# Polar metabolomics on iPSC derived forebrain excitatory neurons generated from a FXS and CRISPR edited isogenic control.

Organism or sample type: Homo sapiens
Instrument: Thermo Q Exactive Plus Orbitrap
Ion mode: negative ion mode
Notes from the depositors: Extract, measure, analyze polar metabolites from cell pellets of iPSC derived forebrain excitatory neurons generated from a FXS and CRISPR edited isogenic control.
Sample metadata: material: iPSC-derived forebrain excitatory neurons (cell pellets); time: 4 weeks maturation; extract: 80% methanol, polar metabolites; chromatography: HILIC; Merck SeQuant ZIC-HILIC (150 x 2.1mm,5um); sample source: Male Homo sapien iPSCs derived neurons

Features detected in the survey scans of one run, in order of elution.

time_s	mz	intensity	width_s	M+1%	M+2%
116	314.247	1.0e5	9	-	-
116	325.311	8.5e4	10	-	-
116	688.493	7.7e4	11	41	-
116	562.521	6.5e4	10	-	-
116	341.143	6.2e4	10	-	-
116	339.291	5.4e4	11	-	-
116	341.179	5.4e4	10	-	-
116	327.254	4.8e4	10	-	-
116	572.482	4.6e4	7	-	-
116	599.501	3.9e4	11	-	-
117	286.215	1.6e5	7	-	-
117	868.573	1.4e5	14	63	-
117	95.060	1.0e5	11	-	-
117	300.263	1.0e5	11	-	-
117	147.055	9.8e4	11	-	-
117	131.060	6.9e4	6	-	-
117	229.072	6.4e4	6	-	-
117	242.069	6.0e4	9	-	-
117	240.205	5.5e4	7	-	-
117	256.121	5.1e4	7	-	-
117	698.514	4.8e4	7	-	-
117	321.220	1.5e5	11	-	-
117	267.233	1.2e5	12	-	-
117	697.292	1.0e5	10	42	-
117	563.553	1.0e5	10	-	-
117	646.615	8.8e4	13	50	-
117	291.161	6.5e4	16	-	-
117	313.079	5.2e4	10	-	-
117	559.437	4.6e4	11	-	-
117	648.469	4.5e4	13	-	-
119	846.588	2.7e5	23	57	-
119	844.572	2.4e5	10	-	-
119	716.525	2.1e5	20	44	-
119	388.156	1.9e5	9	27	-
119	870.588	1.8e5	17	56	-
119	744.555	1.2e5	34	-	-
119	112.050	9.5e4	10	-	-
119	270.252	8.6e4	14	-	-
119	299.223	8.6e4	10	-	-
119	181.051	7.9e4	6	-	-
119	305.249	7.9e4	13	-	-
119	244.120	7.7e4	10	-	-
119	327.164	6.1e4	9	-	-
119	295.155	5.6e4	16	-	-
119	339.254	5.5e4	9	-	-
119	239.201	2.3e5	10	-	-
119	279.233	1.9e5	14	31	-
119	303.233	1.9e5	20	30	-
119	312.161	1.2e5	9	-	-
119	257.116	1.0e5	19	-	-
119	672.470	1.0e5	11	-	-
119	283.229	9.8e4	11	-	-
119	243.116	8.3e4	7	-	-
119	294.111	7.7e4	6	-	-
119	305.189	6.9e4	9	-	-
119	287.106	6.7e4	7	-	-
119	399.158	5.1e4	9	-	-
119	311.259	3.7e4	9	-	-
119	319.228	3.7e4	14	-	-
119	449.152	3.5e4	9	-	-
119	669.450	3.4e4	10	-	-
119	293.212	3.2e4	7	-	-
120	117.020	2.3e5	46	-	-
120	790.524	2.2e5	13	45	-
120	225.186	1.9e5	10	-	-
120	252.074	1.9e5	7	-	-
120	307.192	1.5e5	10	-	-
120	848.602	1.3e5	14	-	-
120	816.541	9.8e4	7	-	-
120	144.019	9.4e4	11	-	-
120	122.054	8.2e4	7	-	-
120	278.177	8.1e4	7	-	-
120	336.327	7.6e4	10	-	-
120	226.084	6.9e4	9	-	-
120	247.170	6.6e4	10	-	-
120	325.238	6.3e4	9	-	-
120	327.127	6.1e4	6	-	-
120	231.100	5.6e4	4	-	-
120	307.204	5.3e4	7	-	-
120	225.222	5.1e4	6	-	-
120	257.176	5.1e4	11	-	-
120	325.202	4.8e4	13	-	-
120	254.105	4.8e4	4	-	-
120	239.129	1.4e5	10	-	-
120	241.144	1.3e5	21	-	-
120	647.466	1.0e5	29	-	-
120	275.166	9.5e4	10	-	-
120	251.202	7.7e4	17	-	-
120	697.481	7.5e4	13	58	-
120	643.435	6.1e4	11	-	-
120	333.280	4.3e4	14	-	-
120	497.168	4.0e4	7	-	-
120	252.090	3.4e4	9	-	-
120	449.139	3.3e4	9	-	-
120	371.244	3.1e4	6	-	-
121	355.168	2.6e5	11	22	-
121	671.467	2.1e5	14	-	-
121	233.155	2.0e5	6	-	-
121	645.451	1.9e5	13	46	-
121	313.239	1.5e5	15	-	-
121	255.215	1.2e5	15	-	-
121	311.223	1.2e5	13	-	-
121	699.498	9.8e4	17	-	-
121	264.161	9.8e4	7	-	-
121	106.036	9.2e4	6	-	-
121	73.016	8.4e4	13	-	-
121	268.069	8.4e4	9	-	-
121	229.181	5.8e4	9	-	-
121	310.175	5.8e4	7	-	-
121	255.255	5.3e4	7	-	-
121	343.170	5.2e4	9	-	-
122	556.305	1.4e5	10	-	-
122	251.165	8.7e4	10	-	-
122	311.150	8.4e4	15	-	-
122	249.078	8.2e4	4	-	-
122	331.264	7.2e4	23	-	-
122	243.196	6.8e4	18	-	-
122	250.158	6.6e4	10	-	-
122	558.321	6.2e4	6	-	-
122	325.166	5.8e4	13	-	-
122	297.207	4.6e4	9	-	-
122	619.434	4.2e4	11	-	-
122	309.207	3.4e4	10	-	-
123	221.154	1.6e5	22	-	-
123	195.138	1.5e5	11	-	-
123	295.228	1.2e5	13	-	-
123	239.165	1.1e5	11	-	-
123	299.202	8.1e4	9	-	-
123	116.071	7.8e4	7	-	-
123	108.044	7.5e4	6	-	-
123	239.095	6.6e4	4	-	-
123	285.243	5.6e4	13	-	-
123	309.171	2.4e5	10	-	-
123	249.186	2.1e5	10	25	-
123	283.155	1.9e5	11	-	-
123	349.145	4.8e4	9	-	-
123	263.165	4.7e4	11	-	-
123	373.187	4.1e4	9	-	-
124	197.154	2.3e5	11	-	-
124	528.274	1.9e5	10	32	-
124	255.197	1.8e5	10	-	-
124	207.139	1.8e5	14	-	-
124	283.192	1.7e5	10	-	-
124	385.166	1.5e5	10	-	-
124	223.134	1.5e5	18	-	-
124	241.072	1.4e5	14	-	-
124	257.212	1.4e5	12	-	-
124	265.157	1.2e5	7	-	-
124	315.254	1.2e5	13	-	-
124	263.142	1.0e5	9	-	-
124	99.044	1.0e5	9	-	-
124	71.012	8.2e4	6	-	-
124	211.170	7.6e4	6	-	-
124	267.197	6.9e4	13	-	-
124	357.150	6.3e4	9	-	-
124	265.121	5.6e4	11	-	-
124	531.330	2.2e5	11	21	-
124	241.181	1.4e5	10	-	-
124	419.257	7.3e4	16	-	-
124	359.208	5.0e4	7	-	-
124	341.234	5.0e4	13	-	-
124	367.065	5.0e4	6	-	-
124	297.171	4.9e4	7	-	-
126	211.134	2.2e5	13	-	-
126	78.957	2.0e5	6	-	-
126	183.138	1.7e5	13	-	-
126	285.207	1.3e5	17	-	-
126	236.142	1.2e5	10	-	-
126	401.088	8.1e4	10	-	-
126	362.173	7.8e4	11	-	-
126	234.063	6.7e4	9	-	-
126	281.176	5.6e4	11	-	-
126	231.175	4.9e4	9	-	-
126	554.326	1.6e5	13	37	-
126	616.472	1.5e5	16	49	-
126	272.232	8.6e4	13	-	-
126	524.278	8.5e4	23	-	-
126	327.218	5.0e4	13	-	-
126	236.105	4.3e4	14	-	-
126	243.233	3.9e4	6	-	-
127	763.562	2.6e5	18	-	-
127	117.033	2.1e5	9	-	-
127	401.160	1.5e5	10	-	-
127	251.129	1.4e5	13	-	-
127	235.134	1.2e5	13	-	-
127	255.124	9.9e4	16	-	-
127	257.139	7.7e4	20	-	-
127	151.075	7.4e4	7	-	-
127	281.141	7.3e4	16	-	-
127	255.160	7.1e4	16	-	-
127	271.155	6.9e4	3	-	-
127	524.300	4.9e4	6	-	-
127	357.192	4.4e4	9	-	-
127	343.213	3.8e4	11	-	-
127	381.203	3.5e4	20	-	-
127	552.113	1.5e5	10	-	-
127	468.450	1.5e5	7	-	-
127	467.797	1.2e5	8	-	-
127	285.134	6.1e4	27	-	-
127	271.192	5.1e4	13	-	-
127	642.487	4.9e4	9	-	-
128	417.156	2.0e5	13	29	-
128	233.561	1.9e5	6	-	-
128	420.069	1.6e5	9	-	-
128	219.102	1.2e5	9	-	-
128	227.165	1.1e5	10	-	-
128	499.111	1.0e5	11	-	-
128	468.464	9.0e4	7	-	-
128	287.186	6.1e4	3	-	-
129	467.807	1.4e5	11	-	-
129	479.298	1.2e5	13	-	-
129	490.111	7.0e4	13	-	-
129	299.186	6.2e4	14	-	-
129	679.217	5.6e4	11	-	-
129	340.203	4.8e4	14	-	-
129	506.325	4.4e4	10	-	-
130	209.094	1.7e5	7	-	-
130	266.140	1.4e5	9	-	-
130	236.078	1.2e5	8	-	-
130	267.160	1.1e5	13	-	-
130	229.144	8.2e4	17	-	-
130	267.124	7.2e4	13	-	-
130	186.041	4.3e4	10	-	-
130	223.028	4.1e4	6	-	-
130	339.181	3.9e4	13	-	-
130	249.032	5.4e4	7	-	-
130	301.166	4.6e4	10	-	-
130	359.190	4.1e4	7	-	-
130	605.329	3.9e4	9	-	-
131	568.055	1.4e5	13	-	-
131	365.140	1.4e5	13	40	-
131	764.565	1.3e5	16	-	-
131	237.113	1.2e5	10	-	-
131	115.029	1.0e5	23	-	-
131	273.135	1.0e5	15	-	-
131	149.035	9.2e4	32	-	-
131	222.113	8.3e4	9	-	-
131	169.123	7.7e4	13	-	-
132	225.149	1.4e5	18	-	-
132	287.223	1.1e5	15	-	-
132	476.278	7.4e4	11	-	-
132	270.026	4.2e4	9	-	-
132	474.262	3.5e4	6	-	-
133	94.003	2.3e5	14	-	-
133	213.149	2.3e5	13	-	-
133	227.092	1.9e5	10	-	-
133	115.014	1.5e5	11	-	-
133	582.342	1.3e5	11	-	-
133	584.357	9.8e4	10	-	-
133	95.060	8.9e4	76	-	-
133	220.101	8.8e4	9	-	-
133	127.075	8.4e4	56	-	-
133	84.019	8.0e4	11	-	-
133	163.112	6.7e4	23	-	-
133	195.102	5.9e4	6	-	-
133	96.044	5.9e4	11	-	-
133	580.327	1.6e5	9	30	-
133	604.327	8.7e4	11	-	-
133	221.094	7.5e4	6	-	-
133	433.235	5.8e4	10	-	-
133	454.114	5.7e4	6	-	-
133	406.174	3.3e4	7	-	-
134	177.091	2.5e5	11	-	-
134	199.133	1.8e5	20	-	-
134	155.070	1.7e5	10	-	-
134	155.107	1.4e5	24	-	-
134	209.082	9.0e4	11	-	-
134	169.086	8.9e4	23	-	-
134	100.003	8.9e4	13	-	-
134	113.060	8.2e4	14	-	-
134	257.176	4.2e4	11	-	-
134	267.197	4.2e4	7	-	-
134	296.127	4.1e4	6	-	-
134	435.251	8.4e4	13	-	-
136	193.086	1.7e5	16	-	-
136	227.129	1.2e5	12	-	-
136	409.237	1.2e5	10	26	-
136	213.015	1.1e5	6	-	-
136	211.097	9.5e4	24	-	-
136	141.091	8.5e4	22	-	-
136	223.110	8.0e4	10	-	-
136	119.049	7.4e4	6	-	-
136	751.549	7.3e4	6	-	-
136	791.594	6.9e4	7	-	-
136	197.118	6.7e4	11	-	-
136	88.039	6.0e4	9	-	-
136	79.956	5.6e4	6	-	-
136	221.118	5.5e4	9	-	-
136	554.309	6.3e4	10	-	-
136	329.234	5.7e4	26	-	-
136	252.124	5.6e4	7	-	-
136	273.098	5.6e4	10	-	-
136	583.345	3.9e4	9	-	-
136	293.151	3.0e4	9	-	-
137	167.107	1.0e5	29	-	-
137	134.894	9.5e4	23	-	-
137	177.055	7.7e4	10	-	-
137	214.109	7.4e4	16	-	-
137	225.113	5.4e4	13	-	-
137	152.001	5.3e4	11	-	-
137	215.129	4.7e4	10	-	-
137	269.104	3.9e4	19	-	-
137	277.185	3.8e4	12	-	-
137	482.755	3.8e4	6	-	-
137	223.097	4.2e4	12	-	-
137	351.124	3.0e4	10	-	-
138	234.113	2.2e5	7	-	-
138	106.048	8.7e4	29	-	-
138	271.119	8.6e4	19	-	-
138	131.060	6.6e4	17	-	-
138	76.987	6.3e4	6	-	-
138	215.165	6.0e4	11	-	-
138	215.068	5.4e4	6	-	-
138	317.161	5.2e4	10	-	-
138	100.984	4.8e4	6	-	-
138	125.071	4.5e4	12	-	-
138	482.254	3.8e4	10	-	-
138	287.150	3.7e4	17	-	-
140	106.044	9.6e4	12	-	-
140	106.043	8.6e4	14	-	-
140	147.055	8.4e4	19	-	-
140	243.124	7.2e4	17	-	-
140	220.084	6.9e4	13	-	-
140	343.132	6.1e4	7	22	-
140	137.071	6.1e4	13	-	-
140	124.014	5.8e4	6	-	-
140	197.058	4.8e4	9	-	-
140	215.057	4.8e4	6	-	-
140	259.155	4.5e4	12	-	-
140	251.093	3.6e4	10	-	-
140	465.146	4.4e4	10	-	-
140	440.098	3.6e4	10	-	-
141	259.119	7.4e4	20	-	-
141	170.072	7.2e4	13	-	-
141	181.051	6.9e4	13	-	-
141	107.060	5.4e4	10	-	-
142	227.048	4.2e4	7	-	-
143	129.091	2.7e5	22	-	-
143	241.108	1.1e5	21	-	-
143	151.039	7.4e4	32	-	-
143	343.213	3.5e4	12	-	-
143	225.007	3.2e4	3	-	-
143	255.088	5.0e4	19	-	-
143	273.892	4.7e4	7	-	-
143	431.135	4.1e4	14	-	-
143	420.179	3.3e4	12	-	-
144	307.134	2.6e5	6	16	-
144	229.108	1.4e5	9	-	-
144	185.118	1.4e5	19	-	-
144	201.113	9.6e4	14	-	-
144	185.037	8.8e4	9	-	-
144	106.980	6.5e4	13	-	-
144	415.140	2.5e5	7	24	-
146	180.077	9.1e4	17	-	-
146	106.036	8.4e4	19	-	-
146	190.062	8.1e4	26	-	-
146	121.059	8.0e4	20	-	-
146	185.027	7.5e4	6	-	-
146	243.088	7.3e4	10	-	-
146	213.113	7.3e4	10	-	-
146	165.019	6.7e4	17	-	-
146	72.992	6.2e4	9	-	-
146	186.067	6.0e4	7	-	-
146	257.103	5.6e4	14	-	-
146	245.139	5.4e4	12	-	-
146	96.044	4.7e4	7	-	-
146	229.941	4.5e4	9	-	-
146	225.077	3.4e4	16	-	-
147	163.076	2.2e5	19	-	-
147	181.086	1.2e5	10	-	-
147	177.041	1.2e5	27	-	-
147	97.003	9.3e4	12	-	-
147	119.035	9.0e4	12	-	-
147	212.057	8.0e4	23	-	-
147	123.030	7.9e4	22	-	-
147	122.024	6.1e4	17	-	-
147	134.054	6.0e4	7	-	-
147	93.044	5.9e4	24	-	-
147	100.003	5.8e4	7	-	-
147	167.070	5.7e4	9	-	-
147	175.097	5.1e4	7	-	-
147	121.003	5.1e4	9	-	-
147	228.124	3.2e4	13	-	-
147	447.130	1.2e5	7	25	-
149	121.029	2.4e5	65	-	-
149	301.121	1.5e5	10	13	-
149	151.075	1.3e5	12	-	-
149	187.097	1.3e5	19	-	-
149	84.027	1.1e5	24	-	-
149	195.066	1.0e5	20	-	-
149	228.160	9.0e4	6	-	-
149	189.089	6.9e4	7	-	-
149	154.086	6.9e4	75	-	-
149	126.019	6.5e4	23	-	-
149	431.229	5.8e4	6	-	-
149	231.124	3.7e4	7	-	-
149	273.125	4.0e4	6	-	-
150	157.086	1.9e5	20	-	-
150	199.097	1.5e5	9	-	-
150	145.086	8.0e4	6	-	-
